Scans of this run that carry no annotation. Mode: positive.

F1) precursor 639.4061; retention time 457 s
- 639.410 : 1000
- 639.317 : 63

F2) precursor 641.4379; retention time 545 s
- 641.436 : 1000
- 639.409 : 43

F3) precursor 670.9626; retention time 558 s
- 670.960 : 1000
- 668.430 : 40
- 667.405 : 38

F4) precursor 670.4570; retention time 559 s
- 670.460 : 1000
- 668.402 : 25
- 667.409 : 70

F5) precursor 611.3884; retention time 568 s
- 611.386 : 1000
- 588.892 : 54
- 588.383 : 97
- 87.042 : 76

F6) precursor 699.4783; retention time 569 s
- 699.479 : 1000
- 563.379 : 30

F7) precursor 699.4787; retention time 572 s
- 699.479 : 1000
- 447.303 : 24

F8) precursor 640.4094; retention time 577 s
- 640.410 : 1000
- 618.422 : 46
- 617.908 : 49
- 617.410 : 83

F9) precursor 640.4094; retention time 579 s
- 640.411 : 1000
- 617.915 : 105
- 617.408 : 130

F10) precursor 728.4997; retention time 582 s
- 728.499 : 1000
- 184.072 : 20

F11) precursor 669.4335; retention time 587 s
- 669.431 : 1000
- 667.406 : 172
- 646.928 : 52
- 646.442 : 102
- 622.043 : 72
- 311.289 : 50
- 87.045 : 53

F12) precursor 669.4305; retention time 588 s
- 669.431 : 1000
- 667.415 : 70
- 647.425 : 33
- 646.925 : 58
- 646.429 : 45

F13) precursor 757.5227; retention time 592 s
- 757.520 : 1000
- 755.453 : 152
- 184.072 : 55
- 175.136 : 51

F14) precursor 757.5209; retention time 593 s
- 757.521 : 1000
- 755.457 : 57
- 233.174 : 28
- 184.072 : 28

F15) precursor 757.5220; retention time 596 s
- 757.520 : 1000
- 755.460 : 22
- 679.474 : 9
- 621.399 : 10
- 563.373 : 11
- 447.297 : 11
- 313.203 : 13
- 184.075 : 34
- 117.094 : 10

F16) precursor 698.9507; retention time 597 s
- 698.955 : 1000
- 675.950 : 60
- 675.455 : 44
- 311.297 : 38

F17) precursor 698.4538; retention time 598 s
- 698.452 : 1000
- 695.446 : 17
- 676.452 : 23
- 675.958 : 51
- 675.454 : 95
- 311.299 : 18

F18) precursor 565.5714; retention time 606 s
- 565.569 : 92
- 563.394 : 78
- 327.338 : 347
- 311.314 : 200
- 310.311 : 1000
- 309.329 : 185
- 300.313 : 42
- 299.307 : 257
- 283.281 : 146
- 282.281 : 750
- 281.294 : 148

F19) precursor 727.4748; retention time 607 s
- 727.475 : 1000
- 704.462 : 32
- 417.241 : 19
- 341.198 : 19

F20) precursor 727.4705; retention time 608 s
- 727.472 : 1000
- 725.490 : 16
- 705.480 : 23
- 704.970 : 29
- 704.474 : 55
- 475.292 : 17

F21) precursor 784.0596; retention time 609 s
- 738.522 : 592
- 679.465 : 731
- 621.425 : 800
- 505.337 : 854
- 184.072 : 1000
- 157.104 : 600
- 117.091 : 708

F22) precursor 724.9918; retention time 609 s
- 705.474 : 381
- 704.979 : 611
- 704.468 : 1000
- 587.549 : 310
- 533.324 : 464
- 417.250 : 389

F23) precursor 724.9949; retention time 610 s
- 704.961 : 452
- 704.474 : 1000

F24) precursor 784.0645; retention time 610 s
- 679.454 : 570
- 621.414 : 626
- 505.340 : 601
- 447.297 : 709
- 389.258 : 1000
- 184.074 : 633

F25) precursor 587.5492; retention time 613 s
- 587.550 : 1000
- 585.434 : 80

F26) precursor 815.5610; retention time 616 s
- 815.562 : 1000
- 621.416 : 20
- 563.379 : 19
- 184.069 : 37
- 117.091 : 26

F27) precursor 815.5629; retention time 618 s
- 815.564 : 1000
- 737.510 : 19
- 621.422 : 11
- 563.371 : 19
- 505.333 : 14
- 447.295 : 20
- 389.253 : 15
- 337.106 : 28
- 184.074 : 31
- 157.101 : 14
- 117.089 : 19
- 115.075 : 11

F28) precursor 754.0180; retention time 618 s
- 733.993 : 1000
- 733.487 : 662
- 475.291 : 523
- 87.044 : 569

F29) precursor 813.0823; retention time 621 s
- 737.509 : 361
- 679.456 : 323
- 621.432 : 382
- 563.364 : 276
- 447.296 : 304
- 186.124 : 326
- 184.075 : 1000
- 175.132 : 266
- 157.105 : 442
- 117.091 : 266

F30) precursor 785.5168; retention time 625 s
- 785.514 : 1000
- 783.570 : 22
- 763.009 : 32
- 762.509 : 37
- 200.123 : 35
- 184.073 : 41

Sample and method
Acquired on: maXis
Study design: Untargeted metabolomics of a wide range of commercial cheeses from the Global FoodOmics project, extracted with ethanol. The design compares cheese types and styles, with blanks and standards as controls.
Sample: run type: blank; method: C18 RP-UHPLC, positive, maXis Impact
Data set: GFOP - Food - Plate7 cheese
Tags: Global FoodOmics Food cheese untargeted
